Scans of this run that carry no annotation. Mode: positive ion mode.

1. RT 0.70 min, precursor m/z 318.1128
{"peak_mz": [229.075,236.060,254.070,272.081,273.083,277.054,278.051,290.091,291.094,295.096], "ab": [4,3,12,100,6,2,20,28,3,7]}

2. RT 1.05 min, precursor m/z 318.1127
{"peak_mz": [229.075,236.059,254.070,272.081,273.084,277.054,278.050,290.091,291.095,295.096,296.061], "ab": [3,3,11,100,6,3,22,30,2,7,3]}

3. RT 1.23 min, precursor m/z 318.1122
{"peak_mz": [229.075,231.065,236.058,254.070,272.081,273.084,276.055,277.055,278.050,290.091,291.095,295.096,296.061], "ab": [3,2,4,12,100,6,2,3,22,31,2,7,2]}

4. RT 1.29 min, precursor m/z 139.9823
{"peak_mz": [56.965,74.096,80.945,83.049,93.070,95.049,95.086,97.065,98.956,115.970,116.966,117.966,121.029,139.982], "ab": [2,8,9,3,3,3,3,5,4,4,100,5,3,67]}

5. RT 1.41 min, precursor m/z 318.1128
{"peak_mz": [229.075,236.058,254.070,272.081,273.084,276.055,277.054,278.050,290.091,291.094,295.097], "ab": [3,4,12,100,6,2,3,23,29,2,8]}

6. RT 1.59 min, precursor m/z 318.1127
{"peak_mz": [229.075,236.060,254.070,272.081,273.085,277.055,278.050,290.091,295.097,296.061], "ab": [3,2,11,100,6,3,20,29,7,2]}

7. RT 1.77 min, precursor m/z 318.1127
{"peak_mz": [229.074,236.059,254.070,272.081,273.084,277.050,278.050,290.091,295.096,296.061], "ab": [3,2,10,100,7,3,21,28,9,2]}

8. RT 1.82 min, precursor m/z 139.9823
{"peak_mz": [74.096,80.945,83.049,93.070,95.049,95.086,97.065,98.956,115.970,116.966,117.966,121.029,139.982], "ab": [8,10,2,3,3,4,5,5,4,100,5,3,70]}

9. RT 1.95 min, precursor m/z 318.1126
{"peak_mz": [229.075,236.060,254.070,272.081,273.084,276.055,277.055,278.050,290.091,291.094,295.096,296.061], "ab": [3,3,13,100,6,3,2,18,32,3,6,3]}

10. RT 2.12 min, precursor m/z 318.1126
{"peak_mz": [229.075,236.060,254.070,272.081,273.083,276.055,278.050,290.092,295.096], "ab": [3,2,11,100,7,2,16,27,8]}

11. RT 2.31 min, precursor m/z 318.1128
{"peak_mz": [229.075,236.060,254.070,272.081,273.084,278.050,290.091,291.095,295.096], "ab": [3,2,13,100,5,13,30,2,8]}

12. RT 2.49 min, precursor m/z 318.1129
{"peak_mz": [102.091,229.075,236.059,254.070,272.081,273.084,278.051,290.091,295.097], "ab": [4,3,3,12,100,6,9,27,9]}

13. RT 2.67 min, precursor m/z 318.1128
{"peak_mz": [102.091,103.095,229.075,236.058,254.070,272.081,273.084,278.049,290.091,291.096,295.097], "ab": [6,3,3,4,12,100,7,10,27,2,8]}

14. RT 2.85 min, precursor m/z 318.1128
{"peak_mz": [102.091,211.064,229.074,236.059,254.070,272.081,273.085,277.087,278.051,290.091,295.096], "ab": [3,3,3,3,14,100,6,2,7,29,8]}

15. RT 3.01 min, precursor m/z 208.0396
{"peak_mz": [84.960,102.970,107.010,120.081,120.981,124.073,125.986,135.044,143.997,151.039,162.007,167.013,167.977,185.988], "ab": [100,27,5,5,13,9,20,9,65,4,9,9,6,6]}

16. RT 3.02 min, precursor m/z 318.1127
{"peak_mz": [236.061,254.069,272.081,273.084,278.051,290.091,295.097], "ab": [3,10,100,7,6,28,10]}

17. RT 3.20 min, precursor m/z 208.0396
{"peak_mz": [84.960,102.970,107.010,120.081,120.981,124.073,125.986,135.044,143.997,151.039,162.007,167.013,167.977,185.988], "ab": [100,26,4,5,12,7,21,9,63,4,8,11,5,6]}

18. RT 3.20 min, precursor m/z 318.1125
{"peak_mz": [102.091,211.064,229.075,236.061,253.038,254.070,272.081,273.084,278.052,290.091,295.096], "ab": [2,3,3,3,2,13,100,6,7,32,12]}

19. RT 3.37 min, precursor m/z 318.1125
{"peak_mz": [102.091,229.074,236.060,254.070,272.081,273.084,278.049,290.092,295.096], "ab": [2,4,3,14,100,7,4,28,12]}

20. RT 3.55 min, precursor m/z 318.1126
{"peak_mz": [229.075,236.060,253.038,254.070,272.081,273.083,278.050,290.091,295.096], "ab": [2,4,3,10,100,6,4,32,15]}

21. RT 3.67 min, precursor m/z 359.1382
{"peak_mz": [74.097,116.107,140.068,214.107,236.061,254.070,272.080,273.084,277.086,278.050,290.091,295.097,313.108,319.077], "ab": [7,4,3,10,3,13,100,10,6,12,28,28,3,5]}

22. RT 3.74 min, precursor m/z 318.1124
{"peak_mz": [102.092,211.064,229.075,236.059,253.037,254.069,272.081,273.083,277.086,278.050,290.091,291.094,295.096], "ab": [3,3,2,3,2,12,100,6,3,4,29,3,16]}

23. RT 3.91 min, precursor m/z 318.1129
{"peak_mz": [229.075,236.061,254.069,272.081,273.084,278.050,290.091,295.097,313.107], "ab": [3,3,11,100,6,3,25,14,2]}

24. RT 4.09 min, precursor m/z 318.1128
{"peak_mz": [102.091,229.075,236.057,254.070,272.081,273.084,277.085,278.051,290.091,295.096], "ab": [3,3,5,12,100,6,4,4,33,18]}

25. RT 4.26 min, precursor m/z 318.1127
{"peak_mz": [102.091,211.065,229.075,236.060,253.039,254.070,272.081,273.083,277.085,290.091,295.097,313.110,318.113], "ab": [2,2,3,3,3,13,100,5,3,28,20,2,2]}

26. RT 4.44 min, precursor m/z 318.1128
{"peak_mz": [236.059,254.070,272.081,273.084,277.087,278.175,290.091,295.096,296.099,318.114], "ab": [4,11,100,6,5,2,29,20,2,3]}

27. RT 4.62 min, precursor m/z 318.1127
{"peak_mz": [102.091,229.075,236.058,254.069,271.049,272.081,273.083,277.087,278.175,290.091,295.097,313.107,318.113], "ab": [2,2,4,12,2,100,7,5,4,32,21,2,3]}

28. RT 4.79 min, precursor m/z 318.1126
{"peak_mz": [229.075,236.058,253.039,254.070,272.081,273.084,277.087,278.174,290.091,295.097,313.106,318.113], "ab": [3,4,2,10,100,7,5,5,29,27,3,5]}

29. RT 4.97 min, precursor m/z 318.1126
{"peak_mz": [60.045,229.075,236.058,253.039,254.070,259.060,272.081,273.084,277.087,278.176,290.091,295.097,313.106,318.114], "ab": [3,3,5,3,13,3,100,7,6,8,32,26,2,5]}

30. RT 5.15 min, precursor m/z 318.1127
{"peak_mz": [60.045,229.075,236.059,254.070,272.081,273.084,277.085,278.175,290.091,295.097,313.107,318.114], "ab": [4,3,5,11,100,6,3,9,29,26,3,6]}

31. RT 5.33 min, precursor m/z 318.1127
{"peak_mz": [60.045,219.174,229.075,236.060,254.070,272.081,273.084,277.085,278.175,290.091,291.095,295.096,313.108,318.114], "ab": [7,4,3,4,14,100,7,4,11,30,3,30,4,7]}

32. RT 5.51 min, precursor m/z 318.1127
{"peak_mz": [60.045,254.070,272.081,273.085,277.089,278.175,290.091,295.096,313.107,318.113], "ab": [11,12,100,6,6,17,31,25,4,6]}

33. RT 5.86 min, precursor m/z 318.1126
{"peak_mz": [60.045,236.059,253.038,254.069,272.081,273.085,277.088,278.175,282.279,290.091,295.096,296.100,300.290,318.116], "ab": [20,3,3,15,100,6,7,28,6,30,27,4,6,6]}

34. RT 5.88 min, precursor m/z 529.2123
{"peak_mz": [185.131,270.041,274.064,288.053,341.092,394.146,412.158,426.133,440.189,444.146,458.162,471.171,483.206,529.212], "ab": [14,14,13,29,38,13,100,26,12,14,55,12,26,26]}

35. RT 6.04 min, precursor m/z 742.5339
{"peak_mz": [67.054,69.070,71.095,81.070,95.086,107.877,109.002,306.279,307.281,308.294,309.298,337.273,339.288,442.526], "ab": [4,10,5,3,4,2,3,100,20,52,3,12,17,3]}

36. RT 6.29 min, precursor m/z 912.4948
{"peak_mz": [410.142,412.157,412.285,430.169,440.188,484.215,485.217,501.217,502.226,525.241,697.314,841.446,869.472,912.492], "ab": [24,83,15,19,15,100,16,23,51,25,18,47,16,51]}

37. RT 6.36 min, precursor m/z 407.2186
{"peak_mz": [112.039,154.050,168.066,210.113,211.116], "ab": [3,100,10,62,3]}

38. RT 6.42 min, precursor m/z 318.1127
{"peak_mz": [60.045,155.071,229.076,236.058,254.069,272.081,273.084,277.086,278.175,282.279,290.091,295.096,313.107,318.113], "ab": [14,2,2,2,10,100,8,7,73,2,29,39,5,6]}

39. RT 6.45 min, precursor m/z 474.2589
{"peak_mz": [62.982,173.006,190.084,214.082,214.107,229.068,241.069,273.059,403.210,404.216,412.286,430.234,456.247,474.259], "ab": [9,5,5,4,6,26,5,24,3,5,2,4,6,100]}

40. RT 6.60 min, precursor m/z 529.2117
{"peak_mz": [185.132,270.042,288.053,304.112,341.091,410.138,412.156,426.136,430.168,444.145,458.164,471.171,483.204,529.212], "ab": [12,11,18,8,27,9,100,29,8,25,63,25,25,28]}

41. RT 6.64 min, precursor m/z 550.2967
{"peak_mz": [296.095,394.168,396.186,414.195,432.205,437.214,450.217,455.221,468.243,486.254,487.256,504.266,509.271,510.272], "ab": [11,18,55,30,62,7,52,19,11,100,11,40,46,9]}

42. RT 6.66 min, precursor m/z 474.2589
{"peak_mz": [62.982,173.006,190.084,214.082,214.107,229.069,241.069,273.058,403.209,404.217,412.286,430.233,456.247,474.259], "ab": [10,6,8,5,8,28,8,28,3,5,4,5,7,100]}

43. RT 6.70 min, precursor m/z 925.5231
{"peak_mz": [173.005,229.069,241.068,273.058,403.210,404.218,430.234,456.248,474.259,475.262], "ab": [2,12,4,12,2,4,3,5,100,14]}

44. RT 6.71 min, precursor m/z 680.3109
{"peak_mz": [92.966,148.977,157.849,167.130,288.053,292.032,364.074,412.157,438.141,440.191,465.133,609.263,637.288,680.310], "ab": [6,6,6,7,6,7,7,39,6,8,100,52,10,22]}

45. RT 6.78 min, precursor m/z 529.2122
{"peak_mz": [270.040,274.065,341.092,412.157,426.136,430.166,443.139,444.147,453.182,458.162,471.166,482.199,483.204,529.213], "ab": [10,20,41,100,20,18,10,19,10,70,19,22,35,31]}

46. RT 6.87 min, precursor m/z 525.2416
{"peak_mz": [254.048,270.042,288.053,293.060,380.133,392.131,408.126,410.142,412.157,426.136,430.168,484.212,502.226,525.239], "ab": [9,39,33,18,8,8,32,53,100,11,24,36,42,36]}

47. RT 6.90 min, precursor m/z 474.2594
{"peak_mz": [62.982,173.006,190.084,214.081,214.107,229.069,241.068,273.059,403.209,404.217,412.286,430.233,456.248,474.259], "ab": [7,4,5,2,4,22,6,19,2,4,3,5,5,100]}

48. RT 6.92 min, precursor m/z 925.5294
{"peak_mz": [173.006,229.069,241.069,273.059,403.208,404.217,430.234,456.248,474.259,475.262], "ab": [2,11,3,9,2,3,3,4,100,14]}

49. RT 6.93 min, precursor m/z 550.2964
{"peak_mz": [296.096,394.169,396.185,410.164,414.196,432.205,450.217,455.221,468.242,486.253,487.254,504.265,509.268,510.272], "ab": [15,21,54,18,40,73,47,23,35,100,16,38,59,10]}

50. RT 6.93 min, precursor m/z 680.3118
{"peak_mz": [270.042,336.076,412.156,438.141,440.191,442.204,447.118,448.128,465.132,466.137,609.262,610.263,637.295,680.311], "ab": [5,8,36,22,7,8,9,6,100,5,75,10,26,37]}

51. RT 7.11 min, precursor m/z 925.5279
{"peak_mz": [173.006,229.069,241.068,273.059,403.208,404.216,430.232,456.249,474.259,475.262], "ab": [2,12,3,10,2,3,3,4,100,15]}

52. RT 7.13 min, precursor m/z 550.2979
{"peak_mz": [296.096,394.171,396.186,410.166,414.195,432.204,450.218,455.222,468.243,486.253,487.255,504.263,509.270,527.280], "ab": [14,20,43,15,38,56,45,17,19,100,15,41,48,13]}

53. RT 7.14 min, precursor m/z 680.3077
{"peak_mz": [270.041,288.054,364.073,392.067,412.155,421.143,438.144,440.188,447.123,465.131,609.260,610.261,637.291,680.315], "ab": [6,8,7,7,40,16,25,15,8,100,81,16,25,40]}

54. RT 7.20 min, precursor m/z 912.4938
{"peak_mz": [410.141,412.157,430.168,465.132,484.215,485.220,501.218,502.225,525.241,697.314,841.444,842.446,869.477,912.495], "ab": [26,86,28,16,100,17,30,63,32,17,41,15,16,43]}

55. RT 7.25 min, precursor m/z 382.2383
{"peak_mz": [81.070,98.024,178.087,187.148,199.148,239.180,270.148,281.190,296.164,302.175,314.175,338.211,340.190,382.236], "ab": [9,9,11,8,11,17,13,8,10,11,25,17,8,100]}

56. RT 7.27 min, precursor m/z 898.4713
{"peak_mz": [398.141,412.158,468.243,470.198,484.215,486.254,487.257,488.207,501.218,502.225,509.268,755.370,827.428,898.479], "ab": [91,100,53,87,91,98,34,60,32,50,52,35,82,91]}

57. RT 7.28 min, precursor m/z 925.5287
{"peak_mz": [173.006,229.069,241.069,273.058,403.209,404.216,430.232,456.249,474.259,475.262], "ab": [2,11,2,11,2,3,4,4,100,16]}

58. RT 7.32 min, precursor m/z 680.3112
{"peak_mz": [147.117,364.071,412.155,421.144,438.147,440.190,447.123,465.132,466.136,483.209,609.262,610.266,637.288,680.309], "ab": [6,6,29,7,13,10,12,100,7,6,57,14,19,25]}

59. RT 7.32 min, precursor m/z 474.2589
{"peak_mz": [62.982,171.998,173.006,190.084,214.083,214.106,229.069,241.069,273.058,403.208,404.218,430.233,456.248,474.259], "ab": [8,2,5,6,3,3,24,6,20,3,4,4,7,100]}

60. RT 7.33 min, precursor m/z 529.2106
{"peak_mz": [185.133,270.041,289.025,341.095,412.157,413.158,426.131,430.167,444.143,453.179,458.161,482.197,483.208,529.213], "ab": [9,18,15,26,100,9,28,16,19,19,71,17,39,42]}

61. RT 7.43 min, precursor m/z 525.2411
{"peak_mz": [184.073,254.048,270.043,288.054,408.125,410.142,412.157,426.137,428.153,430.169,453.184,484.215,502.227,525.242], "ab": [11,11,33,38,30,50,100,16,17,14,11,38,34,33]}

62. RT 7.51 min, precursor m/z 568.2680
{"peak_mz": [201.164,287.029,382.132,412.144,413.150,414.156,415.165,416.171,428.135,448.199,456.189,486.215,504.229,527.245], "ab": [27,96,16,28,54,26,100,19,16,21,20,46,33,38]}

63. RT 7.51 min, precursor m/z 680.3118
{"peak_mz": [364.071,391.059,412.157,421.141,438.143,440.188,447.120,448.127,463.147,465.132,609.261,610.259,637.293,680.311], "ab": [12,6,33,9,15,11,10,6,9,100,81,18,17,51]}

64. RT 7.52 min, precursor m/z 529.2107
{"peak_mz": [270.042,341.093,410.141,412.158,413.160,426.136,430.167,440.186,444.147,453.181,458.161,471.170,483.206,529.211], "ab": [19,39,16,100,20,24,20,21,19,23,75,20,36,36]}

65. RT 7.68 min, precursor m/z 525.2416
{"peak_mz": [69.978,254.047,270.042,288.053,408.125,410.143,412.157,426.136,428.154,430.167,453.183,484.215,502.225,525.240], "ab": [14,13,37,40,37,49,100,17,19,24,13,46,43,47]}

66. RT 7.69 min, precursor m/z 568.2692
{"peak_mz": [287.030,382.132,412.141,413.149,414.157,415.165,416.174,428.137,448.200,456.194,486.214,504.226,522.236,527.242], "ab": [91,19,27,48,26,100,20,20,34,30,77,73,20,80]}

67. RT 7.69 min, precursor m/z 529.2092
{"peak_mz": [270.040,289.025,341.092,412.158,415.152,417.165,426.137,430.168,453.180,458.160,471.172,482.202,483.207,529.212], "ab": [18,29,38,100,17,18,18,20,24,64,19,17,29,29]}

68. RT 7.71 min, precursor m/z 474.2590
{"peak_mz": [62.982,77.969,171.998,173.006,190.084,214.081,229.069,241.069,273.058,403.208,404.216,430.233,456.248,474.259], "ab": [7,2,2,4,6,3,22,5,20,3,3,5,6,100]}

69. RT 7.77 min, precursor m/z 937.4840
{"peak_mz": [236.089,309.012,380.219,381.222,434.268,435.132,436.134,437.147,438.152,466.185,509.205,510.209,526.208,937.484], "ab": [46,25,31,7,13,37,8,41,7,9,22,7,8,100]}

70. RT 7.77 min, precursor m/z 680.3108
{"peak_mz": [288.052,364.071,412.158,421.144,438.148,442.204,447.121,465.132,466.134,609.262,610.263,637.292,638.292,680.307], "ab": [10,15,34,15,17,10,10,100,11,66,16,15,6,28]}

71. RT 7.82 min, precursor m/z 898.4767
{"peak_mz": [396.125,398.141,412.158,470.198,484.215,486.254,488.209,502.225,511.225,525.242,827.429,828.429,855.459,898.477], "ab": [31,100,94,95,97,56,57,61,36,37,92,30,30,98]}

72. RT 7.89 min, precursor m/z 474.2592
{"peak_mz": [62.982,77.969,171.998,173.006,190.084,214.082,229.069,241.069,273.059,403.209,404.217,430.233,456.248,474.259], "ab": [7,2,1,4,5,3,20,4,18,3,3,5,6,100]}

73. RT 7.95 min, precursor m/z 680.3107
{"peak_mz": [336.076,364.072,412.157,421.139,438.142,440.189,442.206,465.132,466.135,485.220,609.261,610.263,637.295,680.312], "ab": [10,9,37,11,18,11,9,100,14,6,71,14,26,31]}

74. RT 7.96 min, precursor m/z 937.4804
{"peak_mz": [236.089,309.013,380.220,434.266,435.131,436.135,437.147,438.152,466.186,476.160,478.175,509.205,526.206,937.483], "ab": [39,27,27,14,30,7,39,9,8,7,7,18,9,100]}

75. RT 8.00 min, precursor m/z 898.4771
{"peak_mz": [398.141,412.158,470.199,484.215,488.209,501.219,502.225,511.226,683.299,755.369,827.428,828.433,855.459,898.478], "ab": [78,78,89,87,62,33,53,35,32,29,100,34,38,98]}

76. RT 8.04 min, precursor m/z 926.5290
{"peak_mz": [173.006,229.069,241.068,273.058,404.217,456.249,474.259,475.262,476.267], "ab": [2,10,2,9,2,3,100,38,3]}

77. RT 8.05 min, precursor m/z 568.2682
{"peak_mz": [287.030,296.066,382.131,410.125,412.141,413.149,414.158,415.165,416.171,448.201,456.194,486.215,504.226,527.242], "ab": [100,20,18,18,31,50,25,91,23,21,28,53,36,47]}

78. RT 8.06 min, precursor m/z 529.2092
{"peak_mz": [289.026,341.092,410.142,412.156,417.161,426.137,430.167,440.190,444.146,453.180,458.160,482.200,483.206,529.213], "ab": [18,44,16,100,20,30,16,16,17,20,77,14,33,47]}

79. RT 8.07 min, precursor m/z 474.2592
{"peak_mz": [62.982,77.969,173.006,190.084,214.082,214.107,229.069,241.068,273.058,403.208,404.217,430.233,456.248,474.259], "ab": [7,2,4,4,3,2,19,5,18,2,4,5,6,100]}

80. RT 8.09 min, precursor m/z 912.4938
{"peak_mz": [410.141,412.157,430.167,484.214,485.220,501.218,502.225,525.241,697.314,769.385,841.443,842.446,869.475,912.494], "ab": [24,90,29,100,19,37,66,25,19,16,58,20,20,66]}

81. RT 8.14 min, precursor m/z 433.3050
{"peak_mz": [170.118,171.121,172.123,182.118,183.121,184.123,214.108,215.111,216.113,342.234,360.244,396.281,414.291,415.294], "ab": [16,16,8,14,14,7,46,57,37,9,13,19,100,20]}

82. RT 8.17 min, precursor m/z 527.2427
{"peak_mz": [226.001,287.029,296.067,382.131,399.135,412.144,413.149,414.157,415.166,448.199,454.179,456.190,486.215,527.242], "ab": [19,100,30,19,19,32,62,39,80,19,22,27,40,29]}

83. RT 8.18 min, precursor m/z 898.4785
{"peak_mz": [398.141,412.158,470.198,484.214,488.209,501.218,502.225,511.226,525.242,683.300,755.371,827.428,855.459,898.477], "ab": [81,68,88,90,55,32,59,39,30,32,33,87,34,100]}

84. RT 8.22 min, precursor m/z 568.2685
{"peak_mz": [287.030,296.067,382.131,399.133,412.142,413.149,414.157,415.165,416.172,448.202,456.194,486.215,504.225,527.242], "ab": [92,20,18,18,24,49,29,100,20,24,28,45,40,50]}

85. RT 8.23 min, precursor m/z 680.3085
{"peak_mz": [288.052,336.076,364.070,412.157,421.143,438.145,440.190,465.132,466.134,483.209,609.262,610.265,637.294,680.309], "ab": [10,8,10,36,11,16,12,100,12,5,59,15,18,27]}

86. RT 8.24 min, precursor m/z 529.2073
{"peak_mz": [270.040,289.025,341.092,412.158,415.148,416.166,417.160,426.137,444.146,458.160,482.199,483.207,488.210,529.214], "ab": [15,32,24,100,17,20,20,17,17,63,17,20,21,34]}

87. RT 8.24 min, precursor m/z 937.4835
{"peak_mz": [236.089,309.012,350.039,380.220,434.266,435.132,436.135,437.147,438.153,478.177,491.193,509.205,526.207,937.484], "ab": [36,23,5,24,14,29,7,37,5,8,7,20,8,100]}

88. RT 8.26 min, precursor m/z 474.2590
{"peak_mz": [62.982,171.998,173.006,190.084,214.082,229.069,241.069,273.059,402.201,403.209,404.217,430.232,456.249,474.259], "ab": [7,2,5,6,3,21,5,21,2,3,4,5,7,100]}

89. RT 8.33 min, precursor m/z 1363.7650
{"peak_mz": [236.089,412.157,430.167,484.214,501.218,502.225,525.241,697.313,769.385,841.442,869.473,912.492,935.481,1363.768], "ab": [9,37,12,46,11,33,18,15,18,24,11,23,11,100]}

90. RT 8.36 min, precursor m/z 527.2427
{"peak_mz": [226.000,287.030,296.066,397.120,412.143,413.150,414.159,415.165,416.171,448.199,456.193,486.214,504.224,527.243], "ab": [14,100,25,13,20,62,22,77,13,18,27,45,27,24]}

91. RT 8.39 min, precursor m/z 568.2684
{"peak_mz": [287.030,296.066,382.131,412.142,413.149,414.157,415.165,416.172,428.136,448.201,456.193,486.215,504.226,527.242], "ab": [100,23,17,28,52,32,94,22,20,22,28,53,33,49]}

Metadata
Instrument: Q Exactive
Time: 3 weeks
Material: fungal culture extract
Method: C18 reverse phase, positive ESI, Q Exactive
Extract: ethyl acetate
Run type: medium control
Data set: Chemical and Genetic Fungal Diversity
